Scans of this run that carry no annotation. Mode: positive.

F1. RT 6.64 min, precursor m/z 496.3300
478.365 ... 1000
184.118 ... 195
477.458 ... 128
185.122 ... 77
186.100 ... 62
104.100 ... 57
476.379 ... 43
479.444 ... 42

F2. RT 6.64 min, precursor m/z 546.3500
184.073 ... 1000
185.077 ... 362
186.078 ... 225
546.346 ... 121
104.107 ... 113
528.335 ... 56

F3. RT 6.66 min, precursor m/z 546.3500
528.376 ... 1000
184.073 ... 613
529.374 ... 420
185.057 ... 277
186.068 ... 164
527.520 ... 84

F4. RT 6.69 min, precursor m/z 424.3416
424.336 ... 1000
245.208 ... 296
263.198 ... 187
365.232 ... 145
269.169 ... 104
189.116 ... 93
283.223 ... 85
255.198 ... 82
175.133 ... 78
179.129 ... 74
407.306 ... 72
241.031 ... 61
165.078 ... 57
295.193 ... 56

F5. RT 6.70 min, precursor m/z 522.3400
184.073 ... 1000
185.077 ... 374
186.078 ... 267
104.107 ... 51
504.335 ... 37

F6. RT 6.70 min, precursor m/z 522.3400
504.357 ... 1000
184.075 ... 825
185.079 ... 340
503.426 ... 234
186.077 ... 215
502.358 ... 36

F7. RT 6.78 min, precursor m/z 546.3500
184.073 ... 1000
104.107 ... 404
185.077 ... 339
186.078 ... 235
546.346 ... 171
105.110 ... 117
528.335 ... 88
485.203 ... 76
167.980 ... 50

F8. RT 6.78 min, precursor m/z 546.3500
527.315 ... 1000
528.286 ... 839
183.993 ... 373
185.001 ... 108
186.022 ... 45
529.296 ... 44
526.442 ... 42
485.260 ... 37

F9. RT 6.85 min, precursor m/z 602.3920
544.369 ... 1000
542.284 ... 364
594.115 ... 121
543.413 ... 86
584.432 ... 53
585.505 ... 42
503.049 ... 35

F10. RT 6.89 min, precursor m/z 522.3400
184.073 ... 1000
104.107 ... 388
185.077 ... 368
186.078 ... 245
522.346 ... 173
105.110 ... 125
504.335 ... 102

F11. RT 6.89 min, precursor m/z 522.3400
504.293 ... 1000
503.342 ... 349
183.999 ... 247
185.008 ... 100
186.004 ... 55
502.316 ... 39

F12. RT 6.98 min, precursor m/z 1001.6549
184.073 ... 1000
104.107 ... 596
520.340 ... 533
482.324 ... 507
502.329 ... 101
464.314 ... 89
258.110 ... 31

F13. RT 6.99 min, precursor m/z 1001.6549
520.315 ... 1000
482.321 ... 804
623.439 ... 333
585.415 ... 306
464.291 ... 144
502.319 ... 135
534.412 ... 66
496.301 ... 63

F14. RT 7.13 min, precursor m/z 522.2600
522.257 ... 1000
461.204 ... 760
184.073 ... 198
167.980 ... 148
104.107 ... 127
185.077 ... 90
504.338 ... 49
186.078 ... 48
105.110 ... 44

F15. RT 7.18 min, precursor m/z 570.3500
552.311 ... 1000
184.030 ... 834
510.238 ... 280
511.244 ... 188
553.397 ... 178
513.326 ... 47
509.217 ... 43

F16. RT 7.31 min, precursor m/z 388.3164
371.253 ... 1000
370.239 ... 676
388.316 ... 400
269.298 ... 204
372.140 ... 165
361.195 ... 156
357.426 ... 154
360.201 ... 144
345.182 ... 118
255.263 ... 117
331.055 ... 99
248.194 ... 97
254.205 ... 92
123.166 ... 85

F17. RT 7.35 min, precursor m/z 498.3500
480.300 ... 1000
184.012 ... 798
185.002 ... 365
186.009 ... 241
479.319 ... 223
478.339 ... 43

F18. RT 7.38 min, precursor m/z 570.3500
184.073 ... 1000
104.107 ... 545
570.355 ... 157
510.266 ... 142
552.345 ... 99
511.270 ... 98

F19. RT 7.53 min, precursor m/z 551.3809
492.307 ... 1000
146.982 ... 971
346.333 ... 553
551.382 ... 210
368.315 ... 58

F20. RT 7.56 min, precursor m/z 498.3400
184.073 ... 1000
104.107 ... 409
185.077 ... 379
186.078 ... 229
498.346 ... 220
105.110 ... 128
480.335 ... 94
479.333 ... 31

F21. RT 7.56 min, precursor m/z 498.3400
479.299 ... 1000
480.289 ... 549
183.995 ... 292
185.012 ... 99
104.041 ... 74
186.028 ... 35
478.358 ... 31

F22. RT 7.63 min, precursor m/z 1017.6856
184.073 ... 1000
496.340 ... 254
104.107 ... 146
522.355 ... 63
478.329 ... 45

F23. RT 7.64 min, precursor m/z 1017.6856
496.275 ... 1000
522.267 ... 973
625.417 ... 418
478.343 ... 165
504.309 ... 111
510.379 ... 86
679.399 ... 69
536.317 ... 58

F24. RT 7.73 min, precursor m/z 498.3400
184.073 ... 1000
104.107 ... 468
185.077 ... 427
186.078 ... 348
498.347 ... 311
105.110 ... 151
480.336 ... 122

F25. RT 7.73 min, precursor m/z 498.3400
480.405 ... 1000
184.103 ... 165
479.422 ... 147
185.117 ... 79
186.080 ... 53
478.450 ... 46

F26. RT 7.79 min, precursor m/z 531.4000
184.073 ... 1000
531.405 ... 597
104.107 ... 445
185.077 ... 366
186.078 ... 242
513.396 ... 148
105.110 ... 135
512.393 ... 34

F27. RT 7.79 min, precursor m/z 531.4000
513.403 ... 1000
512.473 ... 416
184.056 ... 261
185.050 ... 102
186.073 ... 52
511.495 ... 35

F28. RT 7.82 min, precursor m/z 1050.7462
184.073 ... 1000
104.107 ... 574
529.400 ... 503
522.356 ... 499
511.389 ... 102
504.345 ... 99
258.110 ... 35

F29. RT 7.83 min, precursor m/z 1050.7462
522.303 ... 1000
529.366 ... 977
625.410 ... 328
632.478 ... 327
511.366 ... 156
504.311 ... 153
536.341 ... 75
543.335 ... 70
528.617 ... 52

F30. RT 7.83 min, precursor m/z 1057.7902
529.399 ... 1000
184.073 ... 826
104.107 ... 512
511.389 ... 179

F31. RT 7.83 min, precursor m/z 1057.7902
529.397 ... 1000
632.526 ... 317
511.390 ... 167
543.400 ... 72

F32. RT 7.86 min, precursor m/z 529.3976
184.073 ... 1000
104.107 ... 408
185.077 ... 221
512.393 ... 110
105.110 ... 99

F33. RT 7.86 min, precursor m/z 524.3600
506.378 ... 1000
184.070 ... 193
505.452 ... 191
185.067 ... 77
186.073 ... 53
504.383 ... 40

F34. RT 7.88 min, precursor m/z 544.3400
485.264 ... 1000
104.107 ... 456
544.337 ... 269
146.982 ... 35

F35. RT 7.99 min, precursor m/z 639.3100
583.249 ... 1000
527.186 ... 319
582.246 ... 242
639.311 ... 156
526.184 ... 143
394.090 ... 80
395.092 ... 70
393.086 ... 48
338.027 ... 30

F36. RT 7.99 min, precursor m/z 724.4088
581.243 ... 1000
637.306 ... 512
525.172 ... 310
393.078 ... 56
469.113 ... 44
272.995 ... 43
512.139 ... 37
366.882 ... 35
513.870 ... 32
343.845 ... 31

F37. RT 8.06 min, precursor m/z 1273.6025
581.243 ... 1000
525.178 ... 290
637.304 ... 285
469.105 ... 83
393.084 ... 81
526.156 ... 49
322.160 ... 42
1086.753 ... 42
303.055 ... 39
382.158 ... 39
809.533 ... 39
969.539 ... 38
150.826 ... 37
480.148 ... 36

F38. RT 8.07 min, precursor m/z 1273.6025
637.346 ... 1000
581.252 ... 408
525.215 ... 135

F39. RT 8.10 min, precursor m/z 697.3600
637.243 ... 1000
638.343 ... 384
688.615 ... 38
659.352 ... 32

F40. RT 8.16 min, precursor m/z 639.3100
583.249 ... 1000
527.186 ... 325
582.247 ... 217
639.311 ... 159
526.183 ... 159
394.089 ... 80
395.092 ... 75
393.087 ... 44
338.027 ... 36
471.123 ... 30

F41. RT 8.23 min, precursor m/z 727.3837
669.333 ... 1000
613.270 ... 671
369.182 ... 277
557.206 ... 137
727.381 ... 57
531.733 ... 53
572.668 ... 52
637.299 ... 50
285.942 ... 48
322.393 ... 48
106.098 ... 48
442.188 ... 47
206.050 ... 47
287.863 ... 44

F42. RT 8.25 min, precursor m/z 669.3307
613.270 ... 1000
369.183 ... 995
557.207 ... 555
669.333 ... 463
313.121 ... 289
181.026 ... 168
283.110 ... 114
245.094 ... 74
501.144 ... 40
383.199 ... 35
339.172 ... 31

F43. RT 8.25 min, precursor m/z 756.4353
669.332 ... 1000
613.269 ... 989
369.182 ... 500
557.207 ... 285
313.120 ... 91
283.110 ... 36
181.026 ... 34

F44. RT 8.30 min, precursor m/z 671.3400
615.275 ... 1000
370.186 ... 733
614.272 ... 560
671.336 ... 541
369.182 ... 476
559.212 ... 433
371.189 ... 427
558.210 ... 361
181.026 ... 214
313.120 ... 193
314.123 ... 188
315.125 ... 92
283.109 ... 88
557.207 ... 81

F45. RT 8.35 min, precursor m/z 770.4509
669.321 ... 1000
667.219 ... 436
685.213 ... 207
710.249 ... 189
689.279 ... 125
711.492 ... 121
610.410 ... 106
712.403 ... 88
726.494 ... 82
532.352 ... 81
713.242 ... 49
752.463 ... 46
513.306 ... 42
734.563 ... 41

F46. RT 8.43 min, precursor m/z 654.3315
637.348 ... 1000
636.413 ... 132
569.336 ... 113
532.433 ... 87
620.510 ... 79
573.081 ... 63
534.430 ... 48
596.763 ... 43
551.263 ... 31

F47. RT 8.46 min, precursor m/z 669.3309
369.182 ... 1000
613.269 ... 986
557.206 ... 567
669.331 ... 426
313.120 ... 279
181.026 ... 173
283.109 ... 120
245.094 ... 79
501.144 ... 40
339.171 ... 30
383.199 ... 30

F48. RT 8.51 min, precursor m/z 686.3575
669.354 ... 1000
601.182 ... 553
668.582 ... 380
583.134 ... 309
604.427 ... 298
626.209 ... 288
628.357 ... 286
605.214 ... 277
629.276 ... 203
602.225 ... 193
627.397 ... 182
431.218 ... 159
651.317 ... 132
567.374 ... 126

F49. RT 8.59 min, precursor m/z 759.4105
401.208 ... 1000
245.094 ... 155
701.356 ... 134
241.063 ... 98
184.073 ... 51
189.031 ... 44
371.198 ... 41
301.158 ... 30

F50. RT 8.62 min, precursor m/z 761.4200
402.212 ... 1000
403.215 ... 886
401.208 ... 603
703.363 ... 291
184.073 ... 286
245.094 ... 236
246.097 ... 154
241.063 ... 134
679.411 ... 88
242.065 ... 84
189.030 ... 73
641.405 ... 55
247.099 ... 54
678.410 ... 53

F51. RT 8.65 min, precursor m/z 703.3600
402.212 ... 1000
403.215 ... 885
401.209 ... 555
245.094 ... 455
246.097 ... 335
241.062 ... 280
189.031 ... 236
242.066 ... 175
247.099 ... 138
190.035 ... 77
243.067 ... 61
302.160 ... 33

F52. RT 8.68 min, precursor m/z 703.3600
402.227 ... 1000
403.209 ... 799
401.246 ... 581
647.348 ... 96
245.109 ... 43
189.031 ... 33
246.131 ... 31

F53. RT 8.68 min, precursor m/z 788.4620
401.209 ... 1000
245.094 ... 187
184.073 ... 179
241.062 ... 115
701.359 ... 90
189.031 ... 47
371.200 ... 41
301.157 ... 32

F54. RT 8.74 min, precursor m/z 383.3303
365.305 ... 1000
163.141 ... 172
366.403 ... 99
247.253 ... 96
323.194 ... 95
327.137 ... 88
157.043 ... 80
225.168 ... 76
301.197 ... 69
145.094 ... 68
229.210 ... 60
175.134 ... 57
253.291 ... 53
298.980 ... 53

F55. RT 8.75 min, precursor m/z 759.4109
401.209 ... 1000
184.073 ... 254
245.094 ... 182
701.358 ... 156
241.062 ... 94
301.154 ... 32

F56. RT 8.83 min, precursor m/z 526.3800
184.073 ... 1000
185.077 ... 390
186.078 ... 269
508.366 ... 42
526.379 ... 40
104.107 ... 38

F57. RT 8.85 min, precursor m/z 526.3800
508.414 ... 1000
184.090 ... 719
185.105 ... 300
186.087 ... 213
506.447 ... 42

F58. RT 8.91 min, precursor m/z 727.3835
669.446 ... 1000
667.350 ... 367
645.272 ... 236
624.284 ... 224
641.718 ... 186
644.328 ... 157
709.420 ... 143
642.448 ... 140
668.553 ... 132
546.308 ... 123
371.244 ... 63
623.477 ... 55
613.306 ... 54
710.368 ... 46

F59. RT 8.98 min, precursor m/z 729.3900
670.343 ... 1000
671.532 ... 392
644.253 ... 301
647.292 ... 156
614.278 ... 112
613.300 ... 107
711.451 ... 82
669.160 ... 82
631.558 ... 67
565.174 ... 62
693.445 ... 57
719.922 ... 52
339.206 ... 52
648.173 ... 48

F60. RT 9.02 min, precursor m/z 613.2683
313.120 ... 1000
557.206 ... 806
613.269 ... 364
369.182 ... 313
283.109 ... 138
181.026 ... 83
245.094 ... 82
501.144 ... 77
227.047 ... 51
189.031 ... 47

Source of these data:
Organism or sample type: Homo sapiens
Acquired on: LTQ Velos ETD
Preparation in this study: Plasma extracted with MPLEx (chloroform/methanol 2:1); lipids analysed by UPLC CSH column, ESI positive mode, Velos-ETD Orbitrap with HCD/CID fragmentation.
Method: LC-MS/MS lipidomics, positive mode
Clinical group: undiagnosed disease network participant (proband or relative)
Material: blood plasma
Study: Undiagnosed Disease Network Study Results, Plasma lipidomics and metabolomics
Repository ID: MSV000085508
